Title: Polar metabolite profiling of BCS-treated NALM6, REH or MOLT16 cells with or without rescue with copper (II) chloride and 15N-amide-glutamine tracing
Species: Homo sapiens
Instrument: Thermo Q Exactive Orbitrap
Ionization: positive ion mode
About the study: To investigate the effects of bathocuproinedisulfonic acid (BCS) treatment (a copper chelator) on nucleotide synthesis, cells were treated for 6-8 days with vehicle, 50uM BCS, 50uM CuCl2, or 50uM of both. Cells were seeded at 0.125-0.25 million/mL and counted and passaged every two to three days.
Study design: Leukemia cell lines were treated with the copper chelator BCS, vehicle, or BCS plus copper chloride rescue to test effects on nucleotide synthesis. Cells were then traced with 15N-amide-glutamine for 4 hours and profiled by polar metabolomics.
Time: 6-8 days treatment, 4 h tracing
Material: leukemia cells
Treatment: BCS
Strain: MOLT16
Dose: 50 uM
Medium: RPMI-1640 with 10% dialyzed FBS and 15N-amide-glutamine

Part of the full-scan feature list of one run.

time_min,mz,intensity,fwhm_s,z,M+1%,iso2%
8.00,209.049,1.7e5,44,-,-,-
8.00,108.056,1.3e5,37,-,-,-
8.00,196.043,1.1e5,32,-,-,-
8.03,162.076,7.1e5,37,-,-,-
8.03,232.081,2.9e5,53,-,-,-
8.03,444.378,2.5e5,24,-,-,-
8.03,525.147,2.5e5,12,-,-,-
8.03,348.091,2.5e5,18,-,-,-
8.03,329.060,1.9e5,9,-,-,-
8.03,124.072,1.7e5,15,-,-,-
8.03,370.073,1.3e5,19,-,-,-
8.03,130.087,1.1e5,15,-,-,-
8.03,261.107,1.1e5,18,-,-,-
8.03,347.107,1.0e5,21,-,-,-
8.03,385.127,9.2e4,15,-,-,-
8.03,328.021,9.1e4,9,-,-,-
8.03,124.104,7.5e4,13,-,-,-
8.05,245.076,2.0e5,21,-,-,-
8.05,228.232,9.1e4,10,-,-,-
8.08,135.080,2.8e5,41,-,-,-
8.08,256.263,9.8e4,12,-,-,-
8.13,149.027,4.7e5,15,-,-,-
8.13,208.119,2.9e5,74,-,-,-
8.13,307.039,2.0e5,9,-,-,-
8.13,139.106,1.1e5,22,-,-,-
8.15,256.044,5.0e5,19,-,-,-
8.15,230.065,3.4e5,18,-,-,-
8.15,224.114,1.3e5,29,-,-,-
8.15,274.091,1.1e5,21,-,-,-
8.15,403.097,1.0e5,38,-,-,-
8.15,278.026,9.0e4,10,-,-,-
8.17,139.050,7.2e5,13,-,-,-
8.17,121.040,6.9e5,10,-,-,-
8.17,354.082,6.5e5,16,-,-,-
8.17,123.055,5.3e5,15,-,-,-
8.17,359.038,4.2e5,13,-,-,-
8.17,243.047,3.5e5,10,-,-,-
8.17,248.076,3.3e5,35,-,-,-
8.17,276.070,2.5e5,28,-,-,-
8.17,204.064,2.2e5,12,-,-,-
